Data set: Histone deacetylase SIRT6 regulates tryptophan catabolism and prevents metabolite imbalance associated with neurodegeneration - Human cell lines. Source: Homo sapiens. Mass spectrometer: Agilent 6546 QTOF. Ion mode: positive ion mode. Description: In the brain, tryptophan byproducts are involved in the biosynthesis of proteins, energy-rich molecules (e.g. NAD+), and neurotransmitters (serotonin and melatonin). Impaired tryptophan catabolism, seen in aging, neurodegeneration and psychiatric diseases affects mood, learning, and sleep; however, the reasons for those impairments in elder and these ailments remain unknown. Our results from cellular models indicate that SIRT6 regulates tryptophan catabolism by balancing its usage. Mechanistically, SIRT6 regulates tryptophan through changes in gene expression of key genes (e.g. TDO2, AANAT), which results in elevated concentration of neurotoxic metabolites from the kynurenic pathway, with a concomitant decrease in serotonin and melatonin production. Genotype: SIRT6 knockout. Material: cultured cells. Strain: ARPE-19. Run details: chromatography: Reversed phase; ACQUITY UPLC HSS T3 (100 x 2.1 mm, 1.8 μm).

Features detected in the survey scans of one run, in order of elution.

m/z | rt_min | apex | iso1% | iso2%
280.978 | 1.26 | 2.1e4 | - | -
68.016 | 1.26 | 1.9e4 | - | -
265.111 | 1.28 | 1.4e5 | - | -
103.123 | 1.28 | 1.3e5 | 8 | -
251.160 | 1.28 | 1.0e5 | 15 | -
110.509 | 1.28 | 8.3e4 | - | -
102.034 | 1.28 | 7.7e4 | - | -
117.594 | 1.28 | 6.8e4 | - | -
131.022 | 1.28 | 6.5e4 | - | -
132.076 | 1.28 | 6.2e4 | - | -
89.107 | 1.28 | 5.4e4 | - | -
94.591 | 1.28 | 5.2e4 | - | -
67.021 | 1.28 | 4.8e4 | - | -
86.096 | 1.28 | 4.6e4 | - | -
83.517 | 1.28 | 4.3e4 | - | -
200.075 | 1.28 | 4.0e4 | - | -
399.144 | 1.28 | 3.7e4 | - | -
298.096 | 1.28 | 3.6e4 | - | -
72.080 | 1.28 | 3.6e4 | - | -
138.510 | 1.28 | 3.6e4 | - | -
114.987 | 1.28 | 3.2e4 | - | -
149.597 | 1.28 | 3.1e4 | - | -
82.039 | 1.28 | 2.8e4 | - | -
138.107 | 1.28 | 2.8e4 | - | -
188.175 | 1.28 | 2.7e4 | - | -
61.509 | 1.28 | 2.1e4 | - | -
79.991 | 1.28 | 2.0e4 | - | -
91.014 | 1.28 | 1.8e4 | - | -
132.021 | 1.28 | 1.6e4 | - | -
76.555 | 1.28 | 1.6e4 | - | -
109.578 | 1.30 | 1.1e5 | - | -
198.087 | 1.30 | 1.1e5 | - | -
121.068 | 1.30 | 9.4e4 | - | -
145.558 | 1.30 | 9.3e4 | - | -
308.217 | 1.30 | 8.3e4 | - | -
337.969 | 1.30 | 7.1e4 | - | -
182.962 | 1.30 | 6.8e4 | - | -
117.997 | 1.30 | 6.7e4 | - | -
309.974 | 1.30 | 6.1e4 | - | -
161.128 | 1.30 | 5.7e4 | - | -
179.546 | 1.30 | 5.5e4 | - | -
234.181 | 1.30 | 4.9e4 | - | -
423.953 | 1.30 | 4.8e4 | - | -
338.969 | 1.30 | 4.2e4 | - | -
198.940 | 1.30 | 4.0e4 | - | -
241.129 | 1.30 | 3.5e4 | - | -
339.967 | 1.30 | 3.4e4 | - | -
218.150 | 1.30 | 3.3e4 | - | -
280.992 | 1.30 | 3.2e4 | 26 | -
311.972 | 1.30 | 3.1e4 | 32 | -
382.928 | 1.30 | 3.1e4 | - | -
425.952 | 1.30 | 3.1e4 | 46 | -
424.955 | 1.30 | 3.0e4 | - | -
310.975 | 1.30 | 2.5e4 | - | -
270.945 | 1.30 | 2.4e4 | - | -
269.011 | 1.30 | 2.3e4 | - | -
383.929 | 1.30 | 2.1e4 | - | -
102.571 | 1.30 | 2.0e4 | - | -
184.960 | 1.30 | 2.0e4 | - | -
243.997 | 1.30 | 1.9e4 | - | -
183.963 | 1.30 | 1.8e4 | - | -
111.508 | 1.30 | 1.8e4 | - | -
51.057 | 1.33 | 5.6e4 | - | -
268.947 | 1.33 | 5.5e4 | - | -
325.160 | 1.33 | 5.2e4 | - | -
133.097 | 1.33 | 5.2e4 | - | -
130.086 | 1.33 | 3.9e4 | - | -
353.946 | 1.33 | 3.5e4 | 33 | -
295.088 | 1.33 | 2.7e4 | - | -
269.948 | 1.33 | 2.3e4 | - | -
384.926 | 1.33 | 2.3e4 | - | -
312.920 | 1.33 | 1.8e4 | - | -
105.042 | 1.35 | 1.4e5 | - | -
386.924 | 1.35 | 8.7e4 | - | -
249.095 | 1.35 | 7.8e4 | - | -
152.947 | 1.35 | 5.8e4 | - | -
160.180 | 1.35 | 5.1e4 | - | -
136.969 | 1.35 | 4.0e4 | - | -
111.089 | 1.35 | 3.7e4 | - | -
410.920 | 1.35 | 2.6e4 | - | -
129.138 | 1.37 | 1.4e5 | 8 | -
544.893 | 1.37 | 8.7e4 | 23 | -
140.068 | 1.37 | 8.4e4 | - | -
600.282 | 1.37 | 8.2e4 | 27 | -
612.880 | 1.37 | 7.9e4 | 25 | -
566.888 | 1.37 | 7.8e4 | - | -
132.003 | 1.37 | 7.3e4 | - | -
218.186 | 1.37 | 7.2e4 | 10 | -
634.875 | 1.37 | 6.7e4 | 16 | -
680.868 | 1.37 | 6.5e4 | 28 | 26
702.862 | 1.37 | 5.8e4 | 19 | -
748.855 | 1.37 | 5.3e4 | 31 | -
452.941 | 1.37 | 5.3e4 | - | -
770.850 | 1.37 | 5.0e4 | - | -
220.934 | 1.37 | 4.8e4 | - | -
263.146 | 1.37 | 4.6e4 | - | -
169.094 | 1.37 | 4.6e4 | - | -
65.013 | 1.37 | 4.4e4 | - | -
279.229 | 1.37 | 4.2e4 | - | -
816.842 | 1.37 | 3.9e4 | - | -
838.837 | 1.37 | 3.3e4 | - | -
884.829 | 1.37 | 3.2e4 | - | -
168.147 | 1.37 | 3.1e4 | - | -
722.857 | 1.37 | 2.9e4 | 32 | -
298.187 | 1.37 | 2.8e4 | - | -
582.271 | 1.37 | 2.5e4 | - | -
307.260 | 1.37 | 2.5e4 | - | -
952.817 | 1.37 | 2.5e4 | - | -
424.895 | 1.37 | 2.3e4 | - | -
906.823 | 1.37 | 2.2e4 | - | -
654.870 | 1.37 | 2.2e4 | - | -
365.275 | 1.37 | 2.2e4 | - | -
477.907 | 1.37 | 2.1e4 | - | -
994.807 | 1.37 | 2.1e4 | - | -
836.838 | 1.37 | 1.9e4 | - | -
974.809 | 1.37 | 1.7e4 | - | -
474.935 | 1.39 | 1.4e5 | - | -
496.917 | 1.39 | 1.3e5 | - | -
564.904 | 1.39 | 1.1e5 | - | -
632.890 | 1.39 | 9.6e4 | - | -
384.966 | 1.39 | 6.4e4 | - | -
700.876 | 1.39 | 6.0e4 | - | -
106.950 | 1.39 | 5.5e4 | - | -
790.846 | 1.39 | 4.3e4 | 25 | -
858.832 | 1.39 | 3.8e4 | 29 | -
618.896 | 1.39 | 3.2e4 | - | -
926.819 | 1.39 | 2.8e4 | - | -
708.864 | 1.39 | 2.7e4 | - | -
550.910 | 1.39 | 2.6e4 | - | -
640.881 | 1.39 | 1.8e4 | - | -
232.907 | 1.41 | 1.3e5 | - | -
300.895 | 1.41 | 1.0e5 | - | -
498.900 | 1.41 | 9.7e4 | - | -
368.882 | 1.41 | 7.6e4 | - | -
436.869 | 1.41 | 6.4e4 | - | -
197.101 | 1.41 | 5.2e4 | - | -
685.898 | 1.41 | 4.8e4 | - | -
753.885 | 1.41 | 3.7e4 | - | -
684.853 | 1.41 | 2.9e4 | - | -
158.972 | 1.41 | 2.8e4 | - | -
752.840 | 1.41 | 2.5e4 | - | -
446.886 | 1.41 | 1.6e4 | - | -
242.925 | 1.43 | 1.0e5 | - | -
271.077 | 1.43 | 7.7e4 | - | -
191.076 | 1.43 | 7.0e4 | - | -
339.064 | 1.43 | 5.3e4 | - | -
219.083 | 1.43 | 5.0e4 | - | -
174.938 | 1.43 | 3.6e4 | - | -
145.037 | 1.43 | 3.3e4 | - | -
124.037 | 1.43 | 2.6e4 | - | -
310.912 | 1.43 | 2.6e4 | - | -
407.052 | 1.43 | 2.5e4 | - | -
164.929 | 1.43 | 2.5e4 | - | -
327.051 | 1.43 | 2.5e4 | - | -
378.899 | 1.43 | 2.2e4 | - | -
305.000 | 1.43 | 2.1e4 | - | -
259.063 | 1.43 | 2.1e4 | - | -
113.021 | 1.43 | 1.9e4 | - | -
238.045 | 1.43 | 1.9e4 | - | -
149.021 | 1.43 | 1.7e4 | - | -
296.066 | 1.45 | 1.3e5 | - | -
261.088 | 1.45 | 1.3e5 | 12 | 6
184.073 | 1.45 | 4.4e4 | - | -
219.026 | 1.45 | 4.2e4 | - | -
338.050 | 1.45 | 2.4e4 | - | -
169.058 | 1.45 | 2.2e4 | - | -
82.945 | 1.47 | 1.4e5 | - | -
138.906 | 1.47 | 1.3e5 | - | -
140.903 | 1.47 | 9.1e4 | - | -
264.013 | 1.47 | 5.6e4 | - | -
96.922 | 1.47 | 5.0e4 | - | -
322.811 | 1.47 | 2.9e4 | - | -
382.766 | 1.47 | 2.9e4 | - | -
440.724 | 1.47 | 2.5e4 | - | -
98.919 | 1.47 | 2.2e4 | - | -
326.804 | 1.47 | 2.0e4 | - | -
380.769 | 1.47 | 1.8e4 | - | -
442.721 | 1.47 | 1.8e4 | - | -
203.223 | 1.58 | 6.8e4 | - | -
146.165 | 1.58 | 5.4e4 | 7 | -
215.222 | 1.60 | 7.6e4 | - | -
206.893 | 1.60 | 6.3e4 | - | -
264.852 | 1.60 | 3.9e4 | - | -
184.094 | 1.60 | 3.8e4 | - | -
208.890 | 1.60 | 3.4e4 | - | -
266.849 | 1.60 | 3.3e4 | - | -
216.922 | 1.60 | 3.0e4 | - | -
324.808 | 1.60 | 2.7e4 | - | -
322.811 | 1.60 | 2.7e4 | - | -
382.766 | 1.60 | 2.2e4 | - | -
440.724 | 1.60 | 1.8e4 | - | -
158.165 | 1.62 | 2.2e4 | - | -
283.069 | 1.64 | 7.2e4 | - | -
782.441 | 1.64 | 3.2e4 | - | -
399.144 | 1.64 | 3.2e4 | - | -
264.013 | 1.64 | 3.1e4 | - | -
387.146 | 1.64 | 2.9e4 | - | -
383.115 | 1.64 | 2.8e4 | - | -
385.131 | 1.64 | 2.2e4 | - | -
191.040 | 1.64 | 1.8e4 | - | -
